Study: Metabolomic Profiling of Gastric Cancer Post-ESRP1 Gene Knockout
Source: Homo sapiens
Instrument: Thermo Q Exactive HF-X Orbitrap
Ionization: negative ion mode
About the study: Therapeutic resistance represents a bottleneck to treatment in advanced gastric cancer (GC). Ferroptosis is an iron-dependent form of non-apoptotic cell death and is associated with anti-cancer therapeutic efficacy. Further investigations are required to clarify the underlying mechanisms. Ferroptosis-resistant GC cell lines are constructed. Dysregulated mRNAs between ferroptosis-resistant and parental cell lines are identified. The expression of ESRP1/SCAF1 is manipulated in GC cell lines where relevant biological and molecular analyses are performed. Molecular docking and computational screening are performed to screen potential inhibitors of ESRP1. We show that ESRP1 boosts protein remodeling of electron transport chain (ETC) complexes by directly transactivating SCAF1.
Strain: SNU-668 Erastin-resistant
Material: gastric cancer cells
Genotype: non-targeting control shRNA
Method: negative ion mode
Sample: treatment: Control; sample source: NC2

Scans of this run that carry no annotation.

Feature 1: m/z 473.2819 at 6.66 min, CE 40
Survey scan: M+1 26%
mz | Abund %
61.9874 | 3
80.0678 | 2
92.9273 | 4
162.8388 | 3
205.1590 | 20
216.1785 | 3
400.0870 | 2
457.2504 | 11
458.2567 | 2
473.2821 | 100

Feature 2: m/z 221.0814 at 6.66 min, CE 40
mz | Abund %
61.9871 | 4
71.0492 | 5
94.9233 | 5
141.8662 | 4
160.8414 | 5
162.8067 | 4
162.8382 | 100
163.8380 | 4
176.8353 | 9
221.0798 | 6

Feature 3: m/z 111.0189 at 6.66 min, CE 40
mz | Abund %
68.9947 | 75
90.1955 | 18
103.4898 | 17
111.0193 | 100

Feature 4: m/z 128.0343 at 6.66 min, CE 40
mz | Abund %
61.9873 | 100
85.0277 | 7
128.0342 | 47

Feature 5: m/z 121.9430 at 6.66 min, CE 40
mz | Abund %
61.9873 | 100
121.9422 | 5

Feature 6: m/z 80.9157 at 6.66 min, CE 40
mz | Abund %
80.9157 | 100
80.9386 | 1

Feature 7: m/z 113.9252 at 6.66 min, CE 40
mz | Abund %
97.9300 | 11
99.9247 | 100
113.9252 | 35

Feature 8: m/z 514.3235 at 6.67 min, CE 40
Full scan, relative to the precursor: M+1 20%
mz | Abund %
61.9872 | 100
111.0417 | 3
119.9454 | 5
150.1517 | 3
182.0602 | 3
303.1056 | 5
333.3443 | 3
363.4457 | 3

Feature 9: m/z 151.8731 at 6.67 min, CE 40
mz | Abund %
78.9581 | 6
80.0610 | 5
92.9268 | 40
94.9240 | 80
109.0279 | 11
118.8984 | 10
120.8966 | 7
151.8732 | 100

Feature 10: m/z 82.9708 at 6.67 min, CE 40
mz | Abund %
73.1255 | 100
77.1397 | 85

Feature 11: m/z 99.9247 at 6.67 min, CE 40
mz | Abund %
99.9246 | 100
99.9486 | 2

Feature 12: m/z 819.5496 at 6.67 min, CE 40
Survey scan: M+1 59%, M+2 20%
mz | Abund %
61.9872 | 100
78.9575 | 2
279.2321 | 13
280.2355 | 4
281.2495 | 10
282.2484 | 4
768.5475 | 5
769.5557 | 10

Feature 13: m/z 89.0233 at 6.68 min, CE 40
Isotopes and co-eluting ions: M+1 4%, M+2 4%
mz | Abund %
71.0126 | 3
80.1113 | 2
87.0073 | 2
89.0233 | 100

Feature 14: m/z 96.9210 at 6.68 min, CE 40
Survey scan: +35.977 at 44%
mz | Abund %
50.7777 | 8
78.9574 | 33
89.5461 | 9
96.9208 | 100

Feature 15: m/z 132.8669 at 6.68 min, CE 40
mz | Abund %
92.0247 | 2
99.9246 | 20
100.9326 | 17
101.9321 | 2
115.9196 | 100
116.9200 | 13
117.9191 | 4
132.8668 | 40

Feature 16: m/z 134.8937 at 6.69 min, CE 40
mz | Abund %
61.9873 | 1
99.9246 | 4
134.8936 | 100

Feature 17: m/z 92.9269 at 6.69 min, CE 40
mz | Abund %
79.9553 | 1
92.9269 | 100

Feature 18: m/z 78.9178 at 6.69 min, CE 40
mz | Abund %
78.9178 | 100

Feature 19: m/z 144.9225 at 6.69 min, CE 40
mz | Abund %
61.9872 | 100

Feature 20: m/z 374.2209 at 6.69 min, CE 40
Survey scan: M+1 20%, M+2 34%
mz | Abund %
82.8904 | 28
234.0907 | 23
303.0751 | 44
374.2227 | 100

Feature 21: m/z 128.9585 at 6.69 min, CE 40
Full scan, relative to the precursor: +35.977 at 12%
mz | Abund %
61.9873 | 100
88.0395 | 5
98.9377 | 6
113.9252 | 26

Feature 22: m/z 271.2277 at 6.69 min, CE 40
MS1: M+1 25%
mz | Abund %
92.9271 | 19
94.9241 | 61
96.9215 | 15
152.8840 | 8
154.8803 | 7
212.8403 | 5
223.2155 | 5
225.2223 | 60
226.2256 | 8
271.2278 | 100

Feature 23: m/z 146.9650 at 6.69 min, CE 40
mz | Abund %
61.9873 | 100

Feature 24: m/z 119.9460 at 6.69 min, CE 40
mz | Abund %
61.9873 | 100
119.9457 | 3

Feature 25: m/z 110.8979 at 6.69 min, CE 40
mz | Abund %
68.9944 | 100
88.0511 | 23
110.8980 | 97

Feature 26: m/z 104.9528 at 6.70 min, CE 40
mz | Abund %
53.2109 | 100
60.4453 | 80
67.7124 | 86
75.0482 | 90

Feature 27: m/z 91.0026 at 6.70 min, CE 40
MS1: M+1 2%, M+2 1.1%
mz | Abund %
91.0272 | 100

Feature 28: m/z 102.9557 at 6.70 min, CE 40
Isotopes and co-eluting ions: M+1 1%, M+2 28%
mz | Abund %
61.9874 | 100

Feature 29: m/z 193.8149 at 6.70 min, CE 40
mz | Abund %
158.8458 | 10
160.8413 | 100
193.8148 | 4

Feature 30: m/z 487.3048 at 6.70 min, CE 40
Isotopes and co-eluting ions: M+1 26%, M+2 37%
mz | Abund %
80.0794 | 8
92.9276 | 9
114.0118 | 6
119.9460 | 13
121.9454 | 8
230.1285 | 7
283.1103 | 28
487.3022 | 100

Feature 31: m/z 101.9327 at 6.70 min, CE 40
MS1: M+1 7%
mz | Abund %
60.4531 | 10
74.9607 | 15
101.9342 | 100

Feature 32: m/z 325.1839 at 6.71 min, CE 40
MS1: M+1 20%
mz | Abund %
61.9872 | 8
68.0699 | 2
92.9269 | 13
119.9457 | 7
183.0117 | 37
184.0175 | 9
239.0706 | 3
312.7359 | 2
316.3027 | 2
325.1846 | 100

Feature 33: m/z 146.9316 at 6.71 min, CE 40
mz | Abund %
61.9872 | 100

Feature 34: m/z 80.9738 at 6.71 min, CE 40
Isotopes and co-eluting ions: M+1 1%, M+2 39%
mz | Abund %
80.8930 | 1
80.9157 | 100
80.9380 | 1

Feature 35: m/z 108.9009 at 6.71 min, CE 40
mz | Abund %
63.8240 | 22
80.1063 | 21
100.2156 | 25
108.9008 | 100

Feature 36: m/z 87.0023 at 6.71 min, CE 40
mz | Abund %
59.3053 | 1
71.0122 | 2
72.9259 | 2
76.4869 | 2
83.3403 | 2
87.0023 | 100

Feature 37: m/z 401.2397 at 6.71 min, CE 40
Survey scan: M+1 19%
mz | Abund %
61.9872 | 100
92.9272 | 16
94.9244 | 8
99.9244 | 9
216.8606 | 8
303.0918 | 8
324.7732 | 7
366.1830 | 6

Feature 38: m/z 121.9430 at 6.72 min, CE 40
mz | Abund %
61.9872 | 100
63.9914 | 2
121.9425 | 5

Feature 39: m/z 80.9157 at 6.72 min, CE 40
mz | Abund %
80.9157 | 100
80.9370 | 1

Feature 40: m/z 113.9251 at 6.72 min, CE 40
mz | Abund %
97.9301 | 11
99.9246 | 100
113.9251 | 34

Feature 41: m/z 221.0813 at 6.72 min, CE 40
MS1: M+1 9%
mz | Abund %
61.9871 | 6
69.0331 | 5
71.0489 | 9
94.9238 | 8
121.0286 | 4
141.8664 | 5
160.8411 | 4
162.8382 | 100
176.8358 | 15
221.0813 | 9

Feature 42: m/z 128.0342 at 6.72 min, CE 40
mz | Abund %
61.9872 | 100
72.0290 | 5
128.0339 | 46

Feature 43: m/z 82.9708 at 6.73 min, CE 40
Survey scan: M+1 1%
mz | Abund %
51.7991 | 79
62.7454 | 100

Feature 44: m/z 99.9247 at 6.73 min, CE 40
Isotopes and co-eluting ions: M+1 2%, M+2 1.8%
mz | Abund %
83.9298 | 1
99.9247 | 100

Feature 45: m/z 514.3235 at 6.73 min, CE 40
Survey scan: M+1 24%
mz | Abund %
61.9872 | 100
80.8348 | 2
119.9459 | 4

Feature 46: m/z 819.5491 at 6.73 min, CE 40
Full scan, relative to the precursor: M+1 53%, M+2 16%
mz | Abund %
61.9872 | 100
78.9581 | 4
196.0587 | 2
279.2320 | 26
280.2376 | 9
281.2490 | 17
282.2517 | 6
768.5493 | 10
769.5527 | 12
770.5744 | 5

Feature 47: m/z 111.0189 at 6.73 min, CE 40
mz | Abund %
68.9945 | 84
75.3099 | 20
111.0190 | 100

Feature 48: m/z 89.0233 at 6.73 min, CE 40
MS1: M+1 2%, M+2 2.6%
mz | Abund %
71.0123 | 4
80.0802 | 2
80.1138 | 2
89.0233 | 100

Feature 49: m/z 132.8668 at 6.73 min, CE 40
mz | Abund %
97.9296 | 2
99.9246 | 18
100.9326 | 19
101.9328 | 3
115.9196 | 100
116.9198 | 14
117.9178 | 2
132.8668 | 50

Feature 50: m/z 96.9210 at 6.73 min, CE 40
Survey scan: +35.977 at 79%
mz | Abund %
78.9577 | 26
96.9210 | 100

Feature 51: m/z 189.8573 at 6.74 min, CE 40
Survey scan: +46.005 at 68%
mz | Abund %
61.9873 | 22
74.0235 | 6
121.9433 | 4
142.0504 | 8
143.8643 | 100
143.8896 | 7
145.8621 | 11
148.0445 | 7
161.8749 | 8
189.8576 | 10

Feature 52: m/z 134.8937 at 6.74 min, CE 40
mz | Abund %
61.9873 | 1
99.9247 | 5
134.8937 | 100

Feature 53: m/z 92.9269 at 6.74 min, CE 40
mz | Abund %
92.9269 | 100

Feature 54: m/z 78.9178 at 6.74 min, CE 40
mz | Abund %
78.8963 | 1
78.9178 | 100
78.9395 | 1
78.9580 | 1

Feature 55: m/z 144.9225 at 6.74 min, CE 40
mz | Abund %
61.9873 | 100
100.9327 | 2

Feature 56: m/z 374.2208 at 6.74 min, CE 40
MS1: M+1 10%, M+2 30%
mz | Abund %
61.9874 | 100
99.9253 | 57
303.0902 | 72

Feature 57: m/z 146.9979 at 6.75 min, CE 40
mz | Abund %
61.9873 | 100

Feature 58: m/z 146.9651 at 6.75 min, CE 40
mz | Abund %
61.9872 | 100

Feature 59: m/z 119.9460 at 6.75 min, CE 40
mz | Abund %
61.9872 | 100
119.9457 | 4

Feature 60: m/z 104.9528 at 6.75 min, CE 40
mz | Abund %
81.3488 | 100

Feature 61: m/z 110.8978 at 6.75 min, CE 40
mz | Abund %
68.9943 | 98
89.2301 | 24
98.3550 | 27
110.8975 | 100

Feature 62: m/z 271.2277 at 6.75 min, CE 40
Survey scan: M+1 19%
mz | Abund %
61.9875 | 6
92.9267 | 18
94.9239 | 45
96.9210 | 11
152.8829 | 7
154.8788 | 7
212.8393 | 5
225.2221 | 61
226.2259 | 6
271.2278 | 100

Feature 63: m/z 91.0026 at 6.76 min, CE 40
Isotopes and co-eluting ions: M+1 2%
mz | Abund %
50.8269 | 99
80.5147 | 100

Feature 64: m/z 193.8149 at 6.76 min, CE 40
mz | Abund %
158.8458 | 10
160.8413 | 100
193.8150 | 5

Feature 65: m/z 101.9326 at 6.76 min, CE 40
mz | Abund %
61.9872 | 8
74.9606 | 10
101.9345 | 100

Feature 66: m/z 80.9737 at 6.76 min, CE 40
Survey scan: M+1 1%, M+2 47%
mz | Abund %
80.9157 | 100

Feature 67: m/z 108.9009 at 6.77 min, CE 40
mz | Abund %
54.4425 | 20
108.9012 | 100

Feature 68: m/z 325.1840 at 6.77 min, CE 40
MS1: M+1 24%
mz | Abund %
61.9871 | 6
92.9265 | 13
119.9458 | 7
121.9409 | 2
183.0113 | 41
184.0166 | 5
197.0304 | 2
197.0784 | 2
303.1091 | 2
325.1846 | 100

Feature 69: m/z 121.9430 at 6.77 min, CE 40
mz | Abund %
61.9872 | 100
63.9915 | 3
121.9421 | 5

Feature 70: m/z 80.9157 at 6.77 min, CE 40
mz | Abund %
80.8943 | 1
80.9157 | 100
80.9380 | 1

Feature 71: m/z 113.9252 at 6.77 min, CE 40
mz | Abund %
97.9301 | 9
99.9247 | 100
113.9251 | 34

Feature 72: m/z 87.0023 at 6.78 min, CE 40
mz | Abund %
66.9435 | 1
71.0126 | 2
87.0022 | 100

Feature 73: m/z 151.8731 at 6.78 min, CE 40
mz | Abund %
79.9570 | 5
92.9270 | 47
94.9239 | 100
118.8984 | 10
120.8960 | 12
151.8731 | 88

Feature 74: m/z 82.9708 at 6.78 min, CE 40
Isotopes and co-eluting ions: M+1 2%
mz | Abund %
78.9008 | 100

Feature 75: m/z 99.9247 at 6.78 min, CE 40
mz | Abund %
99.8953 | 1
99.9247 | 100
99.9485 | 1

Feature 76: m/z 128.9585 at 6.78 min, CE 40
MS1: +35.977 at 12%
mz | Abund %
61.9872 | 100
88.0396 | 4
98.9376 | 6
113.9253 | 27

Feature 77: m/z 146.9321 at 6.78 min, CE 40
mz | Abund %
61.9872 | 100

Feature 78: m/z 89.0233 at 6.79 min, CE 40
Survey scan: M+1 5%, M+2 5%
mz | Abund %
62.2185 | 2
66.6555 | 2
71.0126 | 3
87.0078 | 2
89.0232 | 100

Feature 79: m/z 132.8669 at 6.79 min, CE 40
mz | Abund %
99.9245 | 20
100.9328 | 17
101.9328 | 2
115.9197 | 100
116.9201 | 14
117.9187 | 2
132.8667 | 35

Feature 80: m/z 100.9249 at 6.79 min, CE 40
mz | Abund %
99.9247 | 34
100.9015 | 1
100.9333 | 100
100.9605 | 1

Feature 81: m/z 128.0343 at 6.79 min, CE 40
mz | Abund %
61.9872 | 100
102.9474 | 4
128.0342 | 34

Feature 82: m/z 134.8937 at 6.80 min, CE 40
mz | Abund %
61.9874 | 1
99.9246 | 5
117.9186 | 1
134.8937 | 100

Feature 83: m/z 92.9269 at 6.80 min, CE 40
mz | Abund %
92.9269 | 100

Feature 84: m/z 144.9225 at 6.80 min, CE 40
mz | Abund %
61.9872 | 100

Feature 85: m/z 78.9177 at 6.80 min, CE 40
mz | Abund %
78.8960 | 1
78.9178 | 100

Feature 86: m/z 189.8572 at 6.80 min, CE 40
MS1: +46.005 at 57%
mz | Abund %
61.9872 | 22
99.9256 | 4
115.9194 | 4
142.0502 | 4
143.8643 | 100
144.8656 | 4
145.8618 | 14
148.0427 | 6
161.8747 | 12
189.8571 | 11

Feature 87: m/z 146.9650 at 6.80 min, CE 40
mz | Abund %
61.9873 | 100

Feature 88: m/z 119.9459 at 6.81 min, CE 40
mz | Abund %
61.9872 | 100
119.9459 | 3

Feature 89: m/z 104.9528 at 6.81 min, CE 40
mz | Abund %
75.3710 | 100
80.9956 | 91
101.3270 | 100

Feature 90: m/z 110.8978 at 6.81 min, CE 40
mz | Abund %
68.0148 | 26
68.9945 | 100
110.8978 | 81

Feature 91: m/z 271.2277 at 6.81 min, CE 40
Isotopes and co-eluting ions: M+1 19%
mz | Abund %
92.9270 | 19
94.9240 | 53
96.9214 | 13
152.8827 | 11
154.8796 | 10
210.8413 | 4
212.8377 | 4
225.2219 | 56
226.2257 | 7
271.2279 | 100

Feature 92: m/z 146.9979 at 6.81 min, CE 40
mz | Abund %
61.9873 | 100

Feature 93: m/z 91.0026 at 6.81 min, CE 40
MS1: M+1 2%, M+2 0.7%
mz | Abund %
75.4497 | 97
84.6906 | 100

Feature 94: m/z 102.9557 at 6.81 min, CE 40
mz | Abund %
74.9608 | 100
102.9556 | 75

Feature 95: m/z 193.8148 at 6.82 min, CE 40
mz | Abund %
158.8458 | 10
160.8413 | 100
193.8149 | 4

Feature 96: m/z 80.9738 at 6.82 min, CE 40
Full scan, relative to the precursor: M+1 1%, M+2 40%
mz | Abund %
80.9158 | 100
80.9382 | 1

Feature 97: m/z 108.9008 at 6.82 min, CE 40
mz | Abund %
73.8625 | 19
80.1536 | 16
88.1521 | 20
108.9004 | 100

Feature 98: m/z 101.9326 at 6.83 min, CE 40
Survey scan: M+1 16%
mz | Abund %
61.9871 | 6
74.9604 | 8
99.9254 | 6
101.9342 | 100

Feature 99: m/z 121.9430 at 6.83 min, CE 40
mz | Abund %
61.9873 | 100
63.9915 | 3
121.9426 | 4

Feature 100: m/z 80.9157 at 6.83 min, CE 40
mz | Abund %
80.9157 | 100
80.9372 | 1
